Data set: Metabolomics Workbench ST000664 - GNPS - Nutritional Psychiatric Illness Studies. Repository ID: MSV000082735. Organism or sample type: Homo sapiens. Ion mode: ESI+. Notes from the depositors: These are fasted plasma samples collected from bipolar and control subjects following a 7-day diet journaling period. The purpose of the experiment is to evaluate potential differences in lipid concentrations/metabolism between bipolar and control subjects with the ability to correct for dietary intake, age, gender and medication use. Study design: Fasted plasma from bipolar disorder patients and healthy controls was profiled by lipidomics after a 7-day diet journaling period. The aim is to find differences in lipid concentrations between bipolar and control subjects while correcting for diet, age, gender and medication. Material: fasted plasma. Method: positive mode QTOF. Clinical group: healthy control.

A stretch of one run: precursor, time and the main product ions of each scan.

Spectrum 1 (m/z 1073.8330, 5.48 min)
540.4778 (9), 664.4659 (16), 708.5512 (4), 723.5396 (100), 724.5370 (6)

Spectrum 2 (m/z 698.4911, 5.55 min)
115.0562 (1), 119.0858 (10), 129.0524 (1), 184.0698 (1), 385.2916 (1), 385.3070 (1), 413.3184 (1), 504.4537 (1), 515.4653 (4), 519.3696 (3), 533.3896 (1), 638.4316 (1), 639.4503 (4), 639.4773 (1), 653.4436 (27), 681.4586 (2), 698.5003 (100)

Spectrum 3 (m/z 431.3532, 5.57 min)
116.9671 (3), 134.9781 (1), 137.0602 (1), 151.0743 (3), 161.0601 (1), 164.1150 (1), 165.0558 (1), 165.0908 (4), 166.0952 (4), 167.0704 (8), 167.0967 (1), 175.0742 (1), 175.1111 (1), 177.0916 (1), 179.0722 (1), 179.1071 (1), 189.0931 (1), 191.1051 (1), 192.1101 (1), 193.0851 (1), 195.0360 (13), 201.1262 (1), 203.1046 (1), 203.1459 (1), 205.1237 (1), 207.1000 (2), 221.1167 (2), 234.1550 (1), 237.0829 (18), 249.1530 (1), 291.2076 (1), 371.2718 (1), 373.3135 (1), 403.3530 (2), 413.3421 (2), 431.3545 (100)

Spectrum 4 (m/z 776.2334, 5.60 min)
73.0479 (1), 147.0647 (1), 149.0469 (2), 184.0735 (21), 185.0775 (4), 207.0299 (1), 223.0638 (7), 266.9981 (5), 281.0521 (17), 297.0829 (6), 299.0602 (3), 341.0171 (16), 355.0704 (42), 359.0321 (2), 371.1005 (35), 389.1156 (3), 415.0326 (2), 429.0883 (21), 445.1185 (20), 503.1071 (13), 519.1346 (5), 593.4612 (2), 717.4797 (1), 724.5611 (1), 725.1656 (3), 741.1915 (14), 741.2243 (1), 774.0668 (1), 776.2322 (100)

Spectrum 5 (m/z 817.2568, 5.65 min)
59.0635 (11), 184.0758 (1), 195.0373 (1), 371.0513 (2), 604.0338 (1), 734.9899 (1), 758.5701 (4), 758.6434 (1), 759.5668 (7), 765.0223 (1), 800.5642 (1), 814.6822 (2), 817.2609 (100)

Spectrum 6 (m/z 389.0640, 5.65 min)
116.9680 (26), 134.9783 (5), 152.9892 (2), 195.0358 (100), 371.0540 (20), 389.0645 (8)

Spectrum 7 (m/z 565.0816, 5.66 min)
116.9689 (4), 195.0366 (24), 268.9545 (3), 310.9971 (6), 329.0087 (11), 353.0446 (3), 371.0543 (100), 565.0841 (13)

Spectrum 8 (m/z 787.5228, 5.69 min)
184.0735 (18), 185.0777 (3), 237.0866 (1), 444.2070 (1), 444.2271 (1), 503.2758 (1), 503.2987 (1), 540.4789 (1), 601.5120 (1), 602.5242 (1), 602.5372 (1), 624.4049 (1), 638.4114 (1), 638.4420 (1), 646.5016 (2), 646.5216 (1), 668.4395 (4), 728.4347 (2), 728.4870 (2), 729.5654 (2), 729.6073 (2), 770.5495 (1), 787.5262 (100)

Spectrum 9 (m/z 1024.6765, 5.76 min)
264.2687 (13), 282.2773 (3), 502.4952 (8), 502.5253 (2), 520.5080 (68), 524.3844 (2), 538.5147 (11), 538.5337 (4), 682.5546 (9), 682.5844 (2), 700.5723 (3), 830.5803 (5), 844.6013 (5), 844.6314 (8), 844.6635 (3), 862.6361 (11), 962.5562 (2), 993.4821 (2), 1006.6676 (80), 1006.7341 (5), 1024.6722 (100)

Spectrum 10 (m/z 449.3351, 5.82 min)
59.0634 (100), 59.0696 (21), 116.9655 (10), 195.0407 (19), 255.0048 (11), 372.9727 (22), 389.0227 (4)

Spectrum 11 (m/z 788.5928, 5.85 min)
184.0734 (17), 603.5363 (8), 730.5363 (100), 788.5911 (44)

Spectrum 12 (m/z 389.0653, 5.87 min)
116.9683 (25), 134.9786 (4), 195.0361 (100), 371.0537 (21), 389.0645 (7)

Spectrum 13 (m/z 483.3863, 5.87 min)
59.0623 (2), 61.0183 (2), 89.0616 (3), 109.1019 (2), 117.0357 (16), 133.0836 (3), 195.0376 (4), 199.1220 (3), 270.2798 (2), 283.1781 (9), 284.1776 (10), 409.3619 (3), 427.3611 (4), 483.3885 (100)

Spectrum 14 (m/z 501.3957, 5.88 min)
59.0649 (3), 117.0357 (13), 315.0154 (4), 341.2981 (40), 396.9902 (16), 397.0375 (9), 409.3477 (20), 427.3538 (5), 483.3853 (100), 501.3958 (30)

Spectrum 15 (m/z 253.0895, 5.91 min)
59.0628 (46), 88.9366 (3), 114.9526 (2), 116.9680 (62), 134.9782 (7), 152.9885 (2), 195.0355 (100), 253.0899 (12)

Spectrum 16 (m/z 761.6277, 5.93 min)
184.0739 (30), 703.5746 (100), 761.6281 (13)

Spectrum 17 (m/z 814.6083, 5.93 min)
184.0736 (14), 629.5365 (5), 756.5516 (100), 814.6013 (21)

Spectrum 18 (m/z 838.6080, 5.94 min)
184.0733 (12), 780.5530 (100), 838.6068 (15)

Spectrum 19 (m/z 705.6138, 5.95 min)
125.0003 (3), 184.0739 (100), 185.0768 (41), 186.0783 (18), 687.5703 (6), 703.3252 (3)

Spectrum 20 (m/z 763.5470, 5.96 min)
184.0736 (24), 185.0762 (7), 186.0765 (3), 542.4878 (3), 703.5704 (3), 704.5759 (14), 705.5804 (100), 725.5643 (4), 733.5474 (2), 763.5453 (7)

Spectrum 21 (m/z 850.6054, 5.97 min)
184.0738 (16), 763.4524 (2), 792.5532 (100), 806.5346 (3), 850.6021 (12)

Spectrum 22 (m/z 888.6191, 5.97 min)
184.0736 (11), 830.5704 (100), 888.6204 (16)

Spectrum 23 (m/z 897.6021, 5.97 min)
184.0733 (19), 703.5740 (100), 897.6014 (18)

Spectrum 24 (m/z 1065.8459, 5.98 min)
184.0739 (15), 542.4827 (5), 666.4818 (17), 703.5729 (100), 704.5720 (4), 725.5573 (73), 1065.8497 (33)

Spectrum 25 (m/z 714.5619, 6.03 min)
184.0733 (35), 542.4901 (24), 573.4857 (8), 666.4815 (40), 703.5726 (100), 704.5783 (2), 714.5528 (27)

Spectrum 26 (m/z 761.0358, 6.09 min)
184.0730 (50), 185.0767 (3), 186.0788 (3), 478.3213 (3), 520.5031 (3), 524.3132 (8), 597.4843 (3), 703.5726 (100), 761.0388 (67)

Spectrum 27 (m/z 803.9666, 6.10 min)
146.9814 (2), 184.0733 (20), 185.0773 (3), 599.5012 (3), 620.4726 (6), 621.4838 (15), 744.4645 (6), 744.5550 (6), 745.4789 (15), 745.5537 (100), 782.5677 (4), 783.5816 (5)

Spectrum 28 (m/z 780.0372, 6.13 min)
125.0007 (3), 184.0732 (100), 574.4855 (3), 595.4721 (3), 596.4732 (13), 597.4831 (2), 720.4655 (15), 780.0256 (3)

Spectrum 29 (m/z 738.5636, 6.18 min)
86.0969 (2), 184.0729 (21), 313.2761 (8), 542.4847 (20), 555.4686 (3), 568.5007 (27), 597.4827 (58), 666.4902 (22), 679.4622 (23), 679.5058 (2), 692.4935 (16), 692.5186 (8), 703.5640 (4), 725.5577 (100), 736.2103 (4)

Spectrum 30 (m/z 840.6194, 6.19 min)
184.0726 (13), 782.5688 (100), 840.6192 (20)

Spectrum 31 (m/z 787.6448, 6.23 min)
184.0724 (54), 185.0751 (4), 207.9971 (4), 580.5399 (3), 727.5712 (9), 728.4776 (5), 729.5879 (100)

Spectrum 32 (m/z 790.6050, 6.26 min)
184.0737 (28), 369.3516 (8), 404.3887 (2), 649.5176 (5), 732.5530 (100), 756.5512 (4), 757.5546 (3)

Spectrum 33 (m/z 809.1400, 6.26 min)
125.0001 (4), 184.0735 (100), 185.0767 (25), 186.0780 (11)

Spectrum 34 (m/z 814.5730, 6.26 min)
184.0732 (24), 629.5460 (35), 673.5172 (3), 756.5518 (33), 806.5643 (100), 814.5656 (78)

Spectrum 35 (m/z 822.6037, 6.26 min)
184.0736 (19), 579.5426 (1), 764.5558 (25), 769.4694 (1), 806.5652 (2), 819.9706 (1), 822.5950 (100)

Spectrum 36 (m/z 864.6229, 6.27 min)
184.0741 (11), 806.5661 (100), 864.6210 (12)

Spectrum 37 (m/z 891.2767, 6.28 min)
59.0614 (4), 184.0736 (33), 806.5557 (46), 806.6003 (4), 831.5080 (6), 832.5844 (55), 832.6215 (12), 833.5920 (100), 833.6459 (5), 891.2668 (45)

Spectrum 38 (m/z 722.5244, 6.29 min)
95.0896 (2), 119.0863 (3), 124.9990 (3), 133.1001 (4), 135.1161 (2), 147.1179 (3), 171.1152 (4), 175.1525 (2), 184.0735 (75), 185.0769 (19), 186.0780 (18), 187.0869 (3), 203.1797 (7), 227.1824 (2), 259.2367 (3), 264.2693 (6), 269.2279 (2), 359.2658 (8), 361.2740 (100), 362.2457 (57), 364.2480 (5), 387.2931 (2), 436.2675 (2), 436.2881 (2), 465.2374 (3), 484.2691 (6), 581.4874 (36), 581.5150 (6), 607.5660 (9), 717.5740 (6), 717.6007 (4), 720.1860 (3)

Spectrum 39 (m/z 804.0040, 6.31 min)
184.0740 (60), 185.0767 (6), 621.4861 (7), 745.4716 (8), 758.5730 (2), 782.5681 (86), 783.5718 (100), 784.5751 (36)

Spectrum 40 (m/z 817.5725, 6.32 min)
184.0736 (23), 185.0763 (3), 758.5660 (8), 759.5712 (100), 782.5659 (2), 783.5710 (5), 784.5714 (3), 806.5671 (3)
